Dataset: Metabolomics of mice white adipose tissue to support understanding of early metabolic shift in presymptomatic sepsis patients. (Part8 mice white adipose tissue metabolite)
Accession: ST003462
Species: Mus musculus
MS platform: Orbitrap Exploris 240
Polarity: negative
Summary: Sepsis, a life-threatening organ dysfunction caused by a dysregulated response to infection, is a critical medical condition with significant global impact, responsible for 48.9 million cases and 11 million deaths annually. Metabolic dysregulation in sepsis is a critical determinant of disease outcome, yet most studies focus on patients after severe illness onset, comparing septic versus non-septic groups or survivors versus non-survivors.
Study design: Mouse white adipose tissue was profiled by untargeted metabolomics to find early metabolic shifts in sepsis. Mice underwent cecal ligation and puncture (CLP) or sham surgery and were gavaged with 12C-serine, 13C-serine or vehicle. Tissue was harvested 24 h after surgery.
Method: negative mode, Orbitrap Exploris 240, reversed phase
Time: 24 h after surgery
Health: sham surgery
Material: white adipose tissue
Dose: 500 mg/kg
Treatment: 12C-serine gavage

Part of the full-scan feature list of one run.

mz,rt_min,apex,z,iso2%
159.869,1.09,2.5e5,-,-
259.022,1.11,3.9e5,-,-
78.959,1.11,3.6e5,-,-
116.929,1.11,2.3e5,-,-
140.012,1.11,2.2e5,-,-
273.038,1.11,2.0e5,-,-
158.847,1.12,3.6e5,-,-
229.012,1.12,3.0e5,-,-
197.808,1.13,8.8e7,1,46
195.811,1.13,7.2e7,1,1
201.802,1.13,8.8e6,1,8
160.842,1.13,5.5e6,1,102
193.816,1.13,4.4e6,-,-
164.836,1.13,1.9e6,-,-
202.079,1.13,1.6e6,1,-
225.062,1.13,3.4e5,-,-
126.003,1.13,3.3e5,-,-
166.833,1.13,1.8e5,-,-
203.074,1.13,1.6e5,-,-
179.056,1.13,1.5e5,-,-
203.087,1.13,1.4e5,-,-
124.007,1.14,4.8e6,-,-
218.817,1.15,6.1e5,-,-
220.814,1.15,5.9e5,-,-
241.758,1.15,3.5e5,-,-
239.760,1.15,2.2e5,-,-
243.755,1.15,1.9e5,-,-
228.064,1.15,1.5e5,-,-
214.049,1.16,5.0e5,-,-
222.811,1.16,2.3e5,-,-
211.831,1.16,2.3e5,-,-
205.840,1.17,6.2e6,-,-
207.837,1.17,6.2e6,-,-
161.850,1.17,2.4e6,1,101
209.834,1.17,2.1e6,-,-
165.844,1.17,7.5e5,-,-
179.842,1.17,3.5e5,-,-
203.844,1.17,3.4e5,-,-
177.845,1.17,3.3e5,-,-
181.839,1.17,1.4e5,-,-
125.873,1.19,3.2e6,1,61
215.868,1.19,2.6e6,1,69
145.062,1.19,3.8e5,-,-
129.867,1.19,2.9e5,-,-
123.878,1.19,2.3e5,-,-
228.846,1.19,1.5e5,-,-
159.854,1.19,1.4e5,-,-
255.822,1.20,5.7e5,-,-
257.819,1.20,5.1e5,-,-
219.845,1.20,4.8e5,-,-
187.873,1.20,3.3e5,-,-
222.830,1.20,3.3e5,-,-
221.842,1.20,3.0e5,-,-
219.863,1.20,2.6e5,-,-
259.816,1.20,2.0e5,-,-
187.861,1.21,1.4e6,1,66
132.868,1.21,8.2e5,-,-
134.865,1.21,7.3e5,-,-
141.868,1.21,3.4e5,-,-
136.863,1.21,3.4e5,-,-
155.874,1.21,3.2e5,-,-
214.880,1.21,3.1e5,-,-
157.872,1.21,2.4e5,-,-
143.865,1.21,2.1e5,-,-
302.101,1.22,1.2e6,1,-
303.921,1.22,7.3e5,1,61
242.080,1.22,5.7e5,1,-
151.077,1.22,4.6e5,-,-
68.996,1.22,3.7e5,-,-
339.898,1.22,2.6e5,-,-
341.894,1.22,2.2e5,-,-
183.848,1.22,1.7e5,-,-
228.799,1.23,3.2e5,-,-
146.046,1.23,3.1e5,-,-
185.875,1.23,2.8e5,1,-
229.882,1.23,1.7e5,-,-
231.879,1.23,1.4e5,-,-
126.905,1.24,5.2e6,-,-
252.778,1.24,1.8e6,1,64
344.713,1.24,1.2e6,-,-
289.744,1.24,8.2e5,-,-
346.710,1.24,3.5e5,-,-
279.797,1.24,2.8e5,-,-
395.857,1.24,2.4e5,-,-
256.772,1.24,1.9e5,-,-
436.649,1.24,1.9e5,-,-
260.772,1.24,1.6e5,-,-
316.739,1.25,6.8e6,-,-
318.737,1.25,2.9e6,-,-
379.682,1.25,9.1e5,-,-
287.747,1.25,8.4e5,-,-
170.871,1.25,7.0e5,-,-
297.775,1.25,6.9e5,-,-
262.807,1.25,5.6e5,-,-
381.679,1.25,5.6e5,-,-
299.772,1.25,4.4e5,-,-
389.711,1.25,4.0e5,-,-
471.618,1.25,3.7e5,-,-
352.707,1.25,3.0e5,-,-
588.691,1.25,2.7e5,-,-
354.704,1.25,2.6e5,-,-
291.741,1.25,2.2e5,-,-
262.769,1.25,2.0e5,1,59
264.804,1.25,1.8e5,-,-
356.703,1.25,1.6e5,-,-
354.742,1.25,1.5e5,-,-
180.900,1.26,5.2e5,-,-
172.868,1.26,4.4e5,-,-
307.804,1.26,3.8e5,-,-
279.809,1.26,2.0e5,-,-
182.897,1.26,1.6e5,-,-
226.801,1.28,1.6e6,-,-
247.810,1.28,2.7e5,-,-
224.803,1.29,2.2e6,-,-
185.022,1.34,1.5e5,-,-
215.905,1.37,1.9e6,1,64
219.899,1.37,2.1e5,-,-
68.996,1.38,7.9e5,-,-
179.928,1.38,7.2e5,-,-
189.957,1.38,3.2e5,-,-
181.925,1.38,2.4e5,-,-
225.934,1.38,2.2e5,-,-
170.833,1.38,1.4e5,-,-
178.978,1.39,1.2e6,1,18
132.868,1.39,1.1e6,-,-
134.865,1.39,1.0e6,-,-
215.160,1.39,7.5e5,1,-
152.120,1.39,3.9e5,-,-
126.881,1.39,3.8e5,1,60
102.949,1.39,3.5e5,1,-
136.863,1.39,3.3e5,-,-
136.910,1.39,3.0e5,-,-
155.874,1.40,4.5e5,-,-
157.872,1.40,3.0e5,-,-
219.863,1.45,2.3e5,-,-
125.873,1.46,1.5e6,-,-
205.840,1.46,7.3e5,-,-
207.837,1.46,6.7e5,1,-
161.850,1.46,2.7e5,-,-
163.847,1.46,2.6e5,-,-
100.934,1.54,2.1e5,-,-
235.926,1.55,4.6e6,1,2
145.931,1.55,3.4e6,1,1
225.897,1.55,3.2e6,1,33
135.902,1.55,2.5e6,1,31
206.973,1.55,1.3e6,1,-
207.931,1.55,9.8e5,1,3
198.936,1.55,7.5e5,-,-
425.081,1.55,4.1e5,-,-
233.931,1.55,3.0e5,-,-
101.941,1.55,2.3e5,-,-
88.040,1.55,2.0e5,-,-
170.941,1.55,1.9e5,-,-
143.935,1.55,1.9e5,-,-
123.902,1.55,1.9e5,-,-
223.902,1.55,1.8e5,-,-
162.893,1.55,1.8e5,1,32
248.904,1.55,1.7e5,-,-
133.907,1.55,1.5e5,-,-
465.787,1.55,1.4e5,-,-
226.996,1.56,1.7e5,-,-
325.913,1.56,1.5e5,-,-
279.908,1.56,1.5e5,-,-
305.013,1.58,3.8e5,1,-
315.885,1.58,2.1e5,-,-
116.928,1.61,2.1e5,-,-
100.934,1.62,1.5e5,-,-
215.868,1.69,1.9e6,1,65
125.873,1.70,1.7e6,-,-
127.870,1.70,1.1e6,-,-
129.936,1.70,2.4e5,-,-
116.929,1.70,2.1e5,-,-
189.871,1.70,1.5e5,-,-
153.912,1.75,1.5e5,-,-
68.996,1.77,3.2e5,-,-
102.949,1.83,2.8e5,-,-
336.859,1.84,1.6e5,1,-
123.902,1.92,1.5e5,-,-
209.834,1.97,2.8e5,-,-
68.996,1.98,3.8e5,-,-
102.949,2.04,2.3e5,-,-
187.874,2.04,2.0e5,-,-
89.024,2.08,1.2e6,1,-
243.968,2.10,8.3e5,-,-
171.947,2.10,6.1e5,-,-
213.889,2.10,2.6e5,-,-
201.957,2.10,2.2e5,-,-
173.963,2.10,1.9e5,-,-
215.886,2.10,1.9e5,1,16
68.996,2.11,3.6e5,-,-
231.968,2.11,3.2e5,-,-
223.918,2.11,1.5e5,-,-
125.873,2.19,1.5e6,-,-
68.996,2.19,2.9e5,-,-
100.934,2.22,3.9e5,-,-
163.847,2.22,2.7e5,-,-
102.949,2.32,2.6e5,-,-
145.931,2.34,1.6e6,-,-
137.899,2.34,5.2e5,-,-
100.934,2.36,4.7e5,-,-
123.902,2.36,1.6e5,-,-
189.871,2.36,1.5e5,-,-
215.869,2.37,2.1e6,-,-
125.873,2.37,1.7e6,1,65
187.874,2.37,2.4e5,-,-
129.867,2.37,1.8e5,-,-
207.837,2.38,7.2e5,-,-
205.840,2.38,6.9e5,-,-
161.850,2.38,2.8e5,-,-
209.834,2.38,2.5e5,-,-
68.996,2.45,3.0e5,-,-
100.934,2.50,4.8e5,-,-
102.949,2.53,2.7e5,-,-
137.899,2.56,5.4e5,-,-
123.902,2.56,1.7e5,-,-
100.934,2.61,9.0e5,-,-
119.908,2.61,1.7e5,-,-
85.947,2.61,1.4e5,-,-
68.996,2.62,3.1e5,-,-
125.873,2.70,1.7e6,-,-
217.866,2.70,1.3e6,-,-
127.870,2.70,1.1e6,1,-
100.934,2.70,8.1e5,-,-
129.936,2.70,4.6e5,-,-
116.929,2.70,3.0e5,-,-
144.923,2.70,2.1e5,-,-
173.926,2.70,1.9e5,-,-
119.908,2.70,1.6e5,-,-
219.863,2.71,2.2e5,-,-
123.902,2.71,1.7e5,-,-
68.996,2.72,3.0e5,-,-
123.902,2.80,1.6e5,-,-
100.934,2.86,6.4e5,-,-
119.907,2.86,1.5e5,-,-
102.949,2.92,2.8e5,-,-
125.873,2.96,1.6e6,-,-
68.996,2.97,2.7e5,-,-
123.902,3.02,1.7e5,-,-
102.949,3.05,2.6e5,-,-
125.873,3.07,1.6e6,-,-
127.870,3.07,1.0e6,-,-
225.897,3.12,2.2e6,-,-
137.899,3.12,5.6e5,-,-
68.996,3.22,3.1e5,-,-
102.949,3.32,2.9e5,-,-
68.996,3.40,3.2e5,-,-
102.949,3.46,2.8e5,1,-
135.902,3.53,1.8e6,-,-
125.873,3.53,1.7e6,-,-
127.870,3.53,1.1e6,-,-
100.934,3.53,8.2e5,-,-
227.894,3.53,7.5e5,-,-
197.902,3.53,5.8e5,-,-
129.936,3.53,4.6e5,-,-
116.929,3.53,3.2e5,-,-
144.923,3.53,2.5e5,-,-
173.926,3.53,2.1e5,-,-
119.908,3.53,1.4e5,-,-
137.899,3.55,5.7e5,1,-
199.899,3.55,2.0e5,-,-
102.949,3.58,2.9e5,-,-
125.873,3.61,1.6e6,-,-
127.870,3.61,9.8e5,-,-
137.899,3.61,5.6e5,-,-
123.902,3.61,1.6e5,-,-
125.873,3.67,1.4e6,-,-
123.902,3.67,1.5e5,-,-
123.902,3.77,1.6e5,-,-
167.021,3.78,2.0e5,-,-
153.913,3.81,1.7e5,-,-
223.902,3.81,1.6e5,-,-
68.996,3.82,3.0e5,-,-
135.902,3.85,1.7e6,-,-
125.873,3.86,1.6e6,-,-
127.870,3.86,9.9e5,-,-
100.934,3.86,6.2e5,-,-
129.936,3.86,3.6e5,-,-
145.931,3.98,2.1e6,1,-
143.935,4.01,1.6e5,-,-
275.044,4.02,4.3e5,-,-
331.078,4.02,3.3e5,-,-
353.060,4.02,2.1e5,-,-
126.881,4.02,1.7e5,-,-
399.065,4.02,1.5e5,1,-
606.945,4.02,1.5e5,1,11
285.073,4.03,2.1e6,-,-
380.224,4.03,2.1e6,1,3
426.230,4.03,1.3e6,1,4
68.996,4.03,6.2e5,-,-
286.081,4.03,5.9e5,1,7
241.083,4.03,4.2e5,-,-
102.949,4.03,3.6e5,-,-
494.218,4.03,3.5e5,1,-
276.052,4.03,3.4e5,1,30
521.382,4.03,3.0e5,1,-
336.235,4.03,2.7e5,1,-
444.011,4.03,2.4e5,1,-
370.196,4.03,1.8e5,1,35
294.088,4.03,1.8e5,1,-
231.054,4.03,1.5e5,-,-
379.218,4.04,6.0e5,-,-
425.224,4.04,3.3e5,-,-
162.839,4.04,2.2e5,-,-
277.041,4.04,1.4e5,-,-
284.066,4.05,3.4e5,-,-
160.842,4.05,2.1e5,-,-
125.873,4.12,1.1e6,1,-
123.902,4.13,1.9e5,-,-
197.902,4.15,5.9e5,-,-
163.941,4.15,2.3e5,-,-
199.899,4.15,1.9e5,-,-
153.913,4.15,1.7e5,-,-
187.874,4.15,1.7e5,-,-
179.936,4.15,1.5e5,-,-
225.897,4.16,2.6e6,1,32
135.902,4.16,2.0e6,1,31
215.868,4.16,2.0e6,1,62
127.870,4.16,1.0e6,1,16
100.934,4.16,2.9e5,-,-
129.936,4.16,2.3e5,-,-
219.863,4.16,2.0e5,-,-
223.902,4.18,1.6e5,-,-
511.793,4.22,1.4e5,-,-
307.856,4.26,2.0e5,-,-
68.996,4.27,4.8e5,-,-
135.031,4.28,3.5e5,1,-
116.928,4.37,1.7e5,-,-
611.145,4.50,2.6e5,1,-
227.905,4.52,1.7e5,-,-
237.934,4.52,1.5e5,-,-
102.949,4.53,3.0e5,-,-
151.026,4.56,5.7e5,-,-
248.925,4.56,1.4e5,-,-
243.062,4.61,1.2e6,1,-
357.055,4.61,9.3e5,-,-
377.956,4.61,6.7e5,1,30
367.927,4.61,6.4e5,1,67
387.985,4.61,5.6e5,1,-
68.996,4.61,5.0e5,-,-
279.039,4.61,3.3e5,-,-
306.058,4.61,1.9e5,-,-
289.068,4.61,1.7e5,-,-
100.934,4.70,1.8e5,-,-
129.936,4.70,1.6e5,-,-
132.868,4.73,4.7e5,-,-
134.865,4.73,3.7e5,-,-
155.874,4.73,3.3e5,-,-
157.872,4.73,2.2e5,-,-
102.949,4.74,3.2e5,-,-
68.996,4.75,5.0e5,-,-
229.874,4.75,2.8e5,-,-
116.928,4.80,1.5e5,-,-
102.949,4.85,3.1e5,-,-
102.949,4.87,3.2e5,-,-
68.996,4.91,5.1e5,-,-
102.949,4.91,3.1e5,-,-
205.840,4.94,6.6e5,-,-
207.837,4.94,6.4e5,1,33
137.899,4.94,5.1e5,-,-
163.847,4.94,2.5e5,-,-
161.850,4.94,2.4e5,-,-
129.936,4.94,2.2e5,-,-
116.928,4.94,1.7e5,-,-
238.875,4.94,1.5e5,-,-
123.902,4.94,1.5e5,-,-
221.842,4.97,1.9e5,-,-
102.949,5.02,3.5e5,1,-
68.996,5.03,5.2e5,-,-
411.996,5.05,4.0e5,-,-
401.967,5.05,3.9e5,1,28
267.074,5.06,3.2e6,1,-
381.066,5.06,7.4e5,-,-
391.938,5.06,5.3e5,1,58
413.004,5.06,2.2e5,-,-
330.069,5.06,1.8e5,-,-
325.108,5.06,1.7e5,-,-
125.873,5.12,1.5e6,-,-
102.949,5.19,3.2e5,-,-
129.867,5.20,1.5e5,-,-
68.996,5.23,4.9e5,-,-
163.847,5.26,2.1e5,-,-
68.996,5.30,5.3e5,-,-
180.900,5.30,3.1e5,-,-
116.929,5.32,1.6e5,-,-
336.859,5.36,4.0e5,-,-
102.949,5.36,3.6e5,-,-
215.869,5.38,1.7e6,1,65
205.840,5.38,5.4e5,-,-
207.837,5.38,5.3e5,-,-
209.834,5.38,1.8e5,-,-
219.863,5.38,1.7e5,-,-
161.850,5.39,2.0e5,-,-
219.845,5.42,2.5e5,-,-
326.830,5.42,2.0e5,-,-
68.996,5.45,5.4e5,-,-
211.918,5.45,3.1e5,-,-
177.957,5.45,1.9e5,-,-
167.928,5.45,1.7e5,-,-
127.870,5.46,9.5e5,1,-
221.947,5.46,4.3e5,-,-
